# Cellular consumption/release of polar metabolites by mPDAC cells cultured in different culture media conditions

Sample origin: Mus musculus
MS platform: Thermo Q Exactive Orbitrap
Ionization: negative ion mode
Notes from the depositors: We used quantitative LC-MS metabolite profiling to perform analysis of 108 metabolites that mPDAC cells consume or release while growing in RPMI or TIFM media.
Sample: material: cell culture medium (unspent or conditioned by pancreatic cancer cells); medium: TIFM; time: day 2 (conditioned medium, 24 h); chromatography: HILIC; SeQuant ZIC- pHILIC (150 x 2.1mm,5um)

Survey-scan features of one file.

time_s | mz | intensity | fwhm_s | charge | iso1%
502 | 94.981 | 1.1e7 | 14 | - | -
502 | 84.010 | 2.5e6 | 7 | - | -
503 | 194.908 | 1.1e6 | 36 | - | -
509 | 104.000 | 1.8e6 | 30 | - | -
509 | 222.100 | 6.7e5 | 12 | 1 | 9
510 | 235.956 | 5.2e5 | 30 | - | -
510 | 96.971 | 5.0e5 | 11 | - | -
511 | 172.959 | 6.5e6 | 31 | - | -
511 | 174.956 | 3.9e5 | 31 | - | -
513 | 173.959 | 6.3e5 | 31 | - | -
514 | 94.981 | 1.1e7 | 23 | - | -
515 | 76.971 | 2.9e5 | 26 | - | -
517 | 182.086 | 5.4e6 | 12 | - | -
517 | 96.971 | 4.9e5 | 10 | - | -
520 | 135.031 | 7.3e5 | 12 | 1 | 4
520 | 154.949 | 4.7e5 | 31 | - | -
520 | 139.044 | 4.4e5 | 12 | - | -
521 | 232.927 | 9.2e5 | 30 | - | -
522 | 169.057 | 4.7e5 | 12 | - | -
522 | 343.024 | 2.9e5 | 12 | - | -
523 | 297.088 | 5.9e5 | 12 | - | -
525 | 310.905 | 3.5e5 | 25 | - | -
527 | 78.919 | 6.0e5 | 5 | - | -
527 | 76.971 | 3.2e5 | 30 | - | -
528 | 167.023 | 1.1e6 | 10 | 1 | 5
529 | 100.986 | 5.1e5 | 69 | - | -
533 | 96.971 | 5.8e6 | 4 | - | -
533 | 142.918 | 7.5e5 | 11 | - | -
533 | 140.920 | 7.4e5 | 11 | - | -
533 | 330.864 | 6.2e5 | 12 | 1 | 18
533 | 255.884 | 3.9e5 | 12 | 1 | 17
534 | 254.884 | 4.0e6 | 13 | - | -
534 | 252.886 | 3.8e6 | 13 | - | -
534 | 78.919 | 1.3e6 | 10 | - | -
534 | 80.917 | 1.2e6 | 11 | - | -
534 | 253.886 | 3.8e5 | 13 | - | -
535 | 94.981 | 1.0e7 | 10 | - | -
537 | 98.968 | 1.5e7 | 5 | - | -
538 | 84.010 | 2.8e6 | 36 | - | -
538 | 238.963 | 3.2e5 | 10 | - | -
539 | 192.056 | 5.8e5 | 20 | - | -
539 | 287.914 | 4.9e5 | 23 | - | -
539 | 268.903 | 4.0e5 | 11 | - | -
539 | 236.965 | 3.6e5 | 8 | - | -
539 | 364.892 | 2.7e5 | 23 | 1 | 19
540 | 210.933 | 9.9e6 | 23 | - | -
540 | 286.914 | 2.9e6 | 23 | - | -
540 | 288.911 | 1.3e6 | 22 | - | -
540 | 217.050 | 4.4e5 | 12 | 1 | 10
541 | 208.936 | 2.4e7 | 23 | - | -
541 | 209.936 | 2.3e6 | 23 | 1 | 10
541 | 96.967 | 6.7e5 | 12 | - | -
541 | 260.054 | 2.6e5 | 10 | - | -
543 | 98.968 | 3.7e7 | 4 | - | -
543 | 157.038 | 1.0e7 | 10 | 1 | 3
543 | 193.015 | 2.5e6 | 10 | 1 | 5
543 | 245.045 | 1.3e6 | 18 | 1 | 8
544 | 96.970 | 1.3e8 | 6 | - | -
545 | 98.964 | 3.7e5 | 11 | - | -
546 | 92.929 | 6.7e5 | 7 | - | -
546 | 96.977 | 3.0e5 | 17 | - | -
547 | 330.922 | 1.8e6 | 12 | 1 | 22
547 | 312.911 | 1.2e6 | 14 | 1 | 23
547 | 133.053 | 7.0e5 | 17 | - | -
547 | 72.944 | 3.8e5 | 10 | - | -
547 | 100.972 | 3.6e5 | 14 | - | -
547 | 252.943 | 3.2e5 | 10 | - | -
547 | 198.956 | 3.1e5 | 20 | - | -
549 | 96.971 | 1.5e8 | 11 | 1 | 1
549 | 128.036 | 1.4e6 | 18 | 1 | 6
549 | 130.890 | 5.8e5 | 11 | 1 | 15
549 | 128.893 | 5.2e5 | 11 | - | -
549 | 329.925 | 4.7e5 | 11 | - | -
549 | 94.926 | 4.6e5 | 13 | - | -
550 | 117.020 | 3.3e5 | 13 | - | -
550 | 311.915 | 2.7e5 | 14 | - | -
551 | 96.961 | 5.9e5 | 5 | - | -
551 | 212.930 | 5.9e5 | 23 | - | -
551 | 96.980 | 3.6e5 | 13 | - | -
551 | 96.982 | 3.1e5 | 5 | - | -
552 | 98.968 | 5.2e7 | 6 | 1 | 1
552 | 84.010 | 2.8e6 | 15 | - | -
553 | 130.958 | 2.6e6 | 7 | - | -
553 | 134.896 | 1.1e6 | 24 | - | -
553 | 132.955 | 9.5e5 | 8 | - | -
553 | 210.101 | 4.3e5 | 6 | - | -
553 | 319.009 | 4.1e5 | 6 | 1 | 19
553 | 136.893 | 3.5e5 | 23 | - | -
553 | 132.869 | 3.1e5 | 27 | - | -
553 | 283.032 | 2.7e5 | 7 | - | -
553 | 150.032 | 2.6e5 | 15 | - | -
554 | 197.810 | 6.1e5 | 24 | - | -
554 | 195.812 | 5.1e5 | 23 | - | -
554 | 199.807 | 3.2e5 | 23 | - | -
556 | 215.035 | 3.1e7 | 17 | 1 | 7
556 | 221.055 | 1.1e7 | 17 | - | -
556 | 223.052 | 3.6e6 | 17 | - | -
557 | 98.968 | 2.2e7 | 4 | - | -
557 | 220.051 | 4.9e5 | 17 | - | -
560 | 98.968 | 1.3e7 | 9 | - | -
562 | 94.981 | 1.2e7 | 4 | - | -
562 | 118.052 | 8.7e6 | 15 | 1 | 3
562 | 130.063 | 6.6e5 | 4 | - | -
562 | 122.065 | 4.6e5 | 14 | - | -
562 | 217.038 | 2.7e5 | 15 | - | -
563 | 96.971 | 3.3e7 | 13 | - | -
565 | 298.117 | 8.5e5 | 15 | 1 | 13
565 | 205.037 | 4.0e5 | 13 | 1 | 12
566 | 154.063 | 6.5e6 | 14 | 1 | 5
566 | 88.041 | 3.9e6 | 5 | - | -
566 | 160.084 | 1.6e6 | 14 | - | -
566 | 304.137 | 2.9e5 | 14 | - | -
569 | 334.128 | 5.7e5 | 18 | 1 | 19
570 | 318.099 | 1.9e6 | 12 | 1 | 10
571 | 171.008 | 9.2e5 | 13 | 1 | 4
571 | 129.020 | 4.1e5 | 13 | 1 | 10
571 | 340.149 | 3.8e5 | 15 | - | -
571 | 299.159 | 2.7e5 | 13 | - | -
572 | 88.041 | 1.8e7 | 5 | - | -
573 | 130.063 | 1.9e7 | 14 | 1 | 4
573 | 101.025 | 4.6e5 | 14 | - | -
575 | 88.041 | 2.1e7 | 9 | 1 | 2
575 | 367.108 | 8.5e5 | 17 | 1 | 15
576 | 96.971 | 1.0e7 | 18 | - | -
577 | 104.000 | 1.5e6 | 30 | - | -
577 | 373.129 | 5.8e5 | 17 | - | -
578 | 94.981 | 1.3e7 | 11 | - | -
578 | 310.128 | 7.2e5 | 14 | 1 | 12
578 | 91.051 | 7.1e5 | 13 | - | -
578 | 101.025 | 5.5e5 | 5 | 1 | 6
578 | 283.116 | 2.9e5 | 15 | 1 | 8
578 | 170.059 | 2.8e5 | 12 | - | -
579 | 89.025 | 1.7e6 | 13 | 1 | 3
579 | 92.035 | 4.7e5 | 27 | - | -
579 | 124.008 | 3.3e5 | 4 | - | -
580 | 242.054 | 7.6e5 | 19 | 1 | 6
580 | 113.025 | 7.3e5 | 14 | - | -
580 | 143.036 | 4.0e5 | 25 | 1 | 8
580 | 118.042 | 3.3e5 | 20 | - | -
580 | 248.074 | 2.8e5 | 20 | - | -
582 | 179.058 | 3.1e6 | 17 | 1 | 6
582 | 185.078 | 1.0e6 | 17 | - | -
582 | 172.959 | 7.9e5 | 15 | - | -
582 | 161.047 | 7.2e5 | 21 | 1 | 8
582 | 101.025 | 6.7e5 | 9 | - | -
582 | 119.036 | 6.2e5 | 19 | 1 | 6
582 | 359.123 | 4.7e5 | 12 | 1 | 19
582 | 365.143 | 3.5e5 | 11 | 1 | 7
582 | 210.933 | 3.5e5 | 12 | - | -
582 | 76.971 | 3.2e5 | 52 | - | -
582 | 71.014 | 3.2e5 | 21 | - | -
584 | 331.148 | 3.3e5 | 11 | - | -
585 | 124.008 | 1.8e7 | 5 | - | -
585 | 88.041 | 3.8e6 | 8 | - | -
585 | 325.128 | 9.2e5 | 9 | 1 | 13
585 | 167.067 | 8.4e5 | 14 | - | -
586 | 330.145 | 3.7e5 | 9 | - | -
588 | 304.073 | 1.9e6 | 11 | 1 | 8
588 | 310.093 | 6.8e5 | 11 | - | -
589 | 145.063 | 1.4e7 | 7 | - | -
589 | 95.981 | 5.7e5 | 50 | - | -
589 | 96.978 | 3.9e5 | 37 | - | -
589 | 271.006 | 3.3e5 | 13 | - | -
589 | 307.077 | 2.8e5 | 12 | - | -
589 | 79.958 | 2.6e5 | 6 | - | -
590 | 94.981 | 1.4e7 | 9 | - | -
591 | 150.080 | 5.8e6 | 13 | - | -
591 | 127.052 | 2.6e5 | 14 | - | -
592 | 146.066 | 6.7e5 | 13 | 1 | 10
593 | 124.003 | 4.1e5 | 11 | - | -
593 | 270.079 | 4.1e5 | 13 | 1 | 9
593 | 165.021 | 2.7e5 | 15 | - | -
595 | 84.010 | 3.5e6 | 80 | - | -
595 | 79.958 | 4.8e5 | 6 | - | -
596 | 124.008 | 6.0e7 | 18 | 1 | 1
596 | 249.024 | 2.1e6 | 14 | 1 | 4
598 | 127.012 | 1.4e7 | 17 | - | -
598 | 129.008 | 7.5e5 | 15 | - | -
598 | 112.053 | 5.9e5 | 31 | - | -
598 | 124.004 | 4.7e5 | 13 | - | -
598 | 124.012 | 3.6e5 | 11 | 1 | 7
599 | 252.028 | 9.4e5 | 14 | - | -
600 | 131.047 | 2.5e6 | 13 | 1 | 4
602 | 135.061 | 4.4e5 | 15 | - | -
603 | 98.968 | 1.0e6 | 11 | - | -
604 | 76.971 | 3.1e5 | 6 | - | -
605 | 195.082 | 5.3e6 | 12 | - | -
605 | 188.058 | 3.5e6 | 12 | 1 | 6
605 | 167.067 | 9.3e5 | 12 | - | -
605 | 95.981 | 4.9e5 | 8 | - | -
608 | 299.971 | 3.1e5 | 17 | - | -
609 | 94.981 | 1.2e7 | 5 | - | -
609 | 297.975 | 3.3e6 | 14 | - | -
609 | 300.979 | 9.0e5 | 14 | - | -
609 | 100.986 | 4.2e5 | 63 | - | -
609 | 298.974 | 3.2e5 | 15 | 1 | 20
610 | 375.953 | 4.5e5 | 12 | 1 | 17
611 | 235.955 | 4.6e5 | 14 | - | -
612 | 107.046 | 2.8e6 | 4 | - | -
612 | 76.032 | 1.1e6 | 4 | - | -
612 | 232.927 | 4.2e5 | 11 | - | -
612 | 76.971 | 3.0e5 | 11 | - | -
614 | 172.959 | 3.8e6 | 12 | - | -
614 | 74.025 | 1.9e6 | 4 | - | -
614 | 104.000 | 1.4e6 | 40 | - | -
614 | 146.047 | 1.2e6 | 5 | - | -
614 | 208.936 | 8.5e5 | 13 | - | -
614 | 210.933 | 3.5e5 | 14 | - | -
614 | 173.959 | 3.2e5 | 12 | 1 | 17
614 | 194.908 | 2.8e5 | 17 | - | -
614 | 154.949 | 2.8e5 | 13 | - | -
615 | 94.981 | 1.3e7 | 8 | - | -
615 | 281.013 | 1.8e6 | 7 | - | -
615 | 278.003 | 1.2e6 | 7 | - | -
616 | 107.046 | 7.6e6 | 8 | - | -
617 | 104.036 | 4.9e6 | 7 | 1 | 3
618 | 147.050 | 3.2e6 | 5 | - | -
619 | 74.025 | 7.9e6 | 7 | 1 | 2
619 | 320.014 | 1.1e6 | 8 | - | -
619 | 318.107 | 5.8e5 | 12 | - | -
619 | 325.031 | 5.8e5 | 8 | - | -
621 | 110.986 | 2.2e6 | 9 | - | -
621 | 188.964 | 3.3e5 | 9 | - | -
621 | 151.057 | 2.7e5 | 7 | - | -
622 | 146.047 | 8.6e7 | 7 | 1 | 5
622 | 76.032 | 7.6e6 | 13 | - | -
622 | 74.025 | 7.6e6 | 7 | 1 | 2
622 | 258.040 | 5.3e5 | 7 | - | -
622 | 78.960 | 3.5e5 | 9 | - | -
622 | 153.068 | 3.3e5 | 13 | - | -
623 | 151.064 | 4.3e7 | 13 | - | -
623 | 133.053 | 1.4e6 | 18 | - | -
623 | 150.061 | 1.3e6 | 13 | - | -
623 | 244.061 | 1.3e6 | 11 | - | -
623 | 182.060 | 3.3e5 | 11 | - | -
624 | 174.042 | 1.9e7 | 12 | 1 | 6
624 | 102.057 | 3.6e5 | 26 | - | -
624 | 130.052 | 3.5e5 | 12 | - | -
624 | 298.118 | 3.5e5 | 11 | - | -
625 | 128.036 | 3.4e6 | 18 | 1 | 5
625 | 180.992 | 3.8e5 | 11 | - | -
625 | 293.101 | 3.3e5 | 11 | 1 | 10
625 | 146.031 | 2.8e5 | 5 | - | -
625 | 151.070 | 2.8e5 | 13 | - | -
625 | 146.066 | 2.6e5 | 8 | - | -
626 | 146.052 | 3.8e5 | 14 | - | -
628 | 194.050 | 2.6e6 | 12 | - | -
628 | 180.110 | 4.2e5 | 12 | - | -
629 | 174.090 | 1.6e6 | 12 | 1 | 6
629 | 131.084 | 4.4e5 | 12 | 1 | 7
629 | 168.029 | 2.7e5 | 15 | - | -
630 | 152.048 | 6.9e6 | 12 | - | -
630 | 300.051 | 3.6e5 | 25 | - | -
630 | 167.067 | 2.6e5 | 12 | - | -
631 | 136.045 | 2.0e7 | 5 | - | -
635 | 160.063 | 3.6e5 | 12 | 1 | 6
636 | 119.018 | 2.9e5 | 14 | - | -
636 | 76.971 | 2.9e5 | 20 | - | -
637 | 94.981 | 1.4e7 | 7 | - | -
637 | 135.041 | 1.2e6 | 14 | - | -
637 | 95.981 | 5.6e5 | 47 | - | -
637 | 115.005 | 2.7e5 | 11 | - | -
638 | 136.045 | 4.9e7 | 9 | 1 | 0
638 | 132.031 | 3.6e7 | 15 | 1 | 4
638 | 76.040 | 1.1e6 | 6 | - | -
639 | 84.010 | 3.2e6 | 11 | - | -
639 | 191.021 | 4.4e5 | 35 | - | -
639 | 291.065 | 3.1e5 | 11 | - | -
641 | 121.034 | 9.8e6 | 11 | - | -
641 | 120.030 | 3.8e5 | 11 | - | -
641 | 136.040 | 3.7e5 | 13 | - | -
642 | 76.040 | 1.1e6 | 4 | - | -
642 | 310.011 | 7.9e5 | 18 | - | -
642 | 305.998 | 6.0e5 | 17 | - | -
644 | 85.030 | 6.7e5 | 7 | - | -
645 | 129.020 | 9.3e6 | 13 | 1 | 5
647 | 147.031 | 8.3e6 | 5 | - | -
647 | 180.043 | 3.3e5 | 12 | - | -
648 | 181.046 | 8.5e6 | 11 | - | -
648 | 175.026 | 1.6e6 | 11 | 1 | 6
648 | 210.030 | 1.4e6 | 11 | 1 | 4
648 | 85.030 | 6.0e5 | 9 | - | -
648 | 90.020 | 5.2e5 | 11 | 1 | 3
650 | 146.047 | 3.5e6 | 5 | - | -
650 | 84.010 | 3.0e6 | 9 | - | -
650 | 112.053 | 1.7e6 | 32 | - | -
651 | 73.030 | 3.5e5 | 6 | - | -
652 | 117.020 | 1.7e7 | 11 | 1 | 4
652 | 147.031 | 1.6e7 | 9 | 1 | 5
655 | 94.981 | 1.3e7 | 11 | - | -
655 | 146.047 | 2.9e6 | 7 | 1 | 4
656 | 100.986 | 4.7e5 | 44 | - | -
656 | 76.971 | 3.2e5 | 14 | - | -
657 | 154.949 | 4.6e5 | 12 | - | -
658 | 172.959 | 6.3e6 | 12 | - | -
658 | 232.927 | 6.7e5 | 10 | - | -
658 | 173.959 | 5.8e5 | 12 | 1 | 14
658 | 235.955 | 4.4e5 | 14 | - | -
658 | 174.956 | 3.7e5 | 12 | - | -
660 | 145.015 | 5.8e6 | 4 | - | -
660 | 98.968 | 5.8e5 | 7 | - | -
660 | 208.936 | 3.6e5 | 11 | - | -
662 | 100.986 | 4.7e5 | 51 | - | -
663 | 121.034 | 2.8e5 | 10 | - | -
664 | 247.033 | 4.8e5 | 10 | - | -
666 | 145.015 | 2.5e7 | 8 | 1 | 5
666 | 150.032 | 5.1e6 | 8 | - | -
666 | 101.025 | 1.8e6 | 8 | 1 | 3
666 | 318.982 | 6.6e5 | 8 | 1 | 10
666 | 239.019 | 6.4e5 | 11 | 1 | 5
666 | 164.040 | 3.0e5 | 8 | 1 | 13
668 | 229.014 | 1.2e6 | 8 | 1 | 5
669 | 140.013 | 7.5e6 | 12 | 1 | 2
669 | 96.970 | 6.5e6 | 5 | - | -
669 | 252.926 | 5.0e5 | 5 | - | -
669 | 242.993 | 2.7e5 | 6 | - | -
670 | 326.992 | 6.0e5 | 6 | 1 | 6
672 | 334.882 | 3.6e5 | 29 | - | -
673 | 237.991 | 4.4e5 | 11 | - | -
674 | 78.960 | 1.8e6 | 6 | - | -
674 | 196.896 | 3.0e5 | 17 | 1 | 11
676 | 194.948 | 1.5e7 | 11 | 1 | 0
676 | 133.015 | 7.6e6 | 4 | - | -
676 | 292.926 | 7.6e6 | 11 | 1 | 1
676 | 84.010 | 3.3e6 | 26 | - | -
676 | 176.937 | 3.0e6 | 11 | - | -
676 | 104.000 | 7.5e5 | 5 | - | -
678 | 96.970 | 3.3e7 | 13 | 1 | 0
678 | 137.029 | 2.6e6 | 4 | - | -
678 | 390.904 | 1.6e6 | 11 | - | -
678 | 512.827 | 4.4e5 | 12 | 1 | 6
678 | 488.881 | 3.7e5 | 11 | - | -
678 | 610.807 | 3.5e5 | 10 | 1 | 9
680 | 133.015 | 7.4e7 | 5 | 1 | 4
684 | 230.993 | 2.2e6 | 14 | 1 | 6
684 | 133.020 | 7.1e5 | 13 | - | -
684 | 71.014 | 2.9e5 | 6 | - | -
684 | 228.085 | 2.6e5 | 13 | - | -
685 | 235.006 | 4.0e5 | 14 | - | -
686 | 133.015 | 1.5e8 | 11 | 1 | 5
686 | 137.029 | 2.4e7 | 10 | 1 | 0
686 | 115.005 | 4.8e6 | 13 | 1 | 4
686 | 275.024 | 8.3e5 | 8 | 1 | 7
687 | 119.018 | 7.2e5 | 13 | - | -
687 | 136.025 | 6.3e5 | 10 | - | -
688 | 133.010 | 1.0e6 | 6 | - | -
688 | 259.024 | 6.3e5 | 22 | 1 | 8
688 | 71.014 | 3.5e5 | 8 | - | -
688 | 133.000 | 3.4e5 | 7 | - | -
688 | 133.024 | 3.0e5 | 8 | - | -
690 | 133.031 | 3.6e5 | 7 | - | -
690 | 133.022 | 3.3e5 | 13 | - | -
693 | 179.058 | 5.0e6 | 14 | 1 | 7
693 | 94.981 | 5.0e6 | 17 | - | -
693 | 128.036 | 1.7e6 | 102 | - | -
693 | 289.035 | 4.0e5 | 13 | 1 | 9
693 | 321.066 | 3.7e5 | 11 | 1 | 12
694 | 104.000 | 8.3e5 | 19 | - | -
694 | 277.035 | 4.6e5 | 12 | - | -
694 | 78.960 | 2.9e5 | 30 | - | -
696 | 84.010 | 2.8e6 | 8 | - | -
696 | 316.957 | 2.8e5 | 14 | - | -
697 | 254.915 | 1.4e6 | 18 | - | -
699 | 96.970 | 4.9e6 | 8 | - | -
700 | 314.883 | 4.9e5 | 16 | 1 | 12
703 | 314.968 | 3.9e5 | 28 | 1 | 10
704 | 236.990 | 4.5e5 | 34 | - | -
705 | 174.948 | 1.9e6 | 24 | - | -
705 | 312.894 | 3.3e5 | 22 | - | -
707 | 252.926 | 1.7e6 | 39 | - | -
707 | 330.905 | 7.4e5 | 21 | 1 | 16
707 | 234.916 | 4.2e5 | 41 | - | -
707 | 270.937 | 3.3e5 | 39 | - | -
708 | 348.915 | 7.1e5 | 38 | 1 | 15
708 | 426.893 | 3.4e5 | 18 | 1 | 22
709 | 94.981 | 5.7e6 | 18 | - | -
709 | 104.000 | 8.7e5 | 40 | - | -
710 | 84.010 | 2.5e6 | 15 | - | -
713 | 112.053 | 1.7e6 | 65 | - | -
715 | 94.981 | 5.9e6 | 5 | - | -
716 | 132.031 | 4.4e5 | 23 | - | -
717 | 259.025 | 2.2e6 | 13 | 1 | 7
717 | 425.084 | 1.2e6 | 15 | 1 | 15
717 | 175.038 | 1.1e6 | 13 | 1 | 5
717 | 187.997 | 3.0e5 | 21 | - | -
719 | 184.987 | 3.5e6 | 19 | 1 | 3
719 | 262.965 | 5.1e5 | 21 | - | -
720 | 432.991 | 3.7e5 | 17 | 1 | 16
721 | 337.003 | 2.9e5 | 16 | 1 | 9
736 | 172.959 | 2.9e6 | 19 | - | -
739 | 100.986 | 4.2e5 | 18 | - | -
739 | 194.908 | 4.2e5 | 57 | - | -
739 | 199.971 | 3.3e5 | 16 | - | -
740 | 78.960 | 5.9e5 | 5 | - | -
744 | 166.976 | 6.7e6 | 13 | 1 | 3
744 | 244.954 | 1.7e6 | 13 | 1 | 2
744 | 322.933 | 7.1e5 | 15 | 1 | 8
744 | 340.943 | 3.9e5 | 15 | 1 | 14
745 | 104.000 | 7.2e5 | 15 | - | -
745 | 305.071 | 4.3e5 | 15 | 2 | 27
